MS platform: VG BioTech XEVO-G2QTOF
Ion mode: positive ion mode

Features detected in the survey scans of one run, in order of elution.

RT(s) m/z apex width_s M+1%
111 305.088 1.3e2 3 -
112 182.983 3.2e2 9 -
112 171.991 2.7e2 8 -
112 188.128 2.4e2 3 -
112 136.063 1.8e2 3 -
112 206.013 1.6e2 6 -
113 96.959 1.3e2 5 -
113 306.109 1.2e2 5 -
114 212.092 2.9e2 5 -
114 259.075 2.6e2 3 -
115 128.952 2.8e2 9 -
115 305.173 2.8e2 3 -
115 171.996 2.2e2 8 -
115 110.020 2.2e2 5 -
116 200.164 4.4e2 5 -
116 169.979 2.3e2 8 -
116 111.019 2.0e2 3 -
116 183.064 1.2e2 5 -
116 267.097 3.0e2 4 -
116 186.075 2.0e2 3 -
116 415.094 1.6e2 4 -
117 251.141 1.8e2 6 -
117 160.095 1.8e2 5 -
117 139.001 1.5e2 2 -
118 151.038 2.1e2 5 -
118 146.064 2.6e2 2 -
118 283.168 2.3e2 2 -
118 188.091 2.1e2 3 -
118 147.078 1.8e2 2 -
118 163.060 1.7e2 3 -
118 390.217 1.3e2 2 -
118 265.152 3.9e2 2 -
118 253.131 3.5e2 2 -
118 160.097 2.2e2 2 -
118 158.119 2.1e2 2 -
118 474.109 2.0e2 6 -
118 125.064 2.0e2 2 -
118 148.062 1.8e2 5 -
118 257.115 1.4e2 2 -
118 184.059 1.4e2 3 -
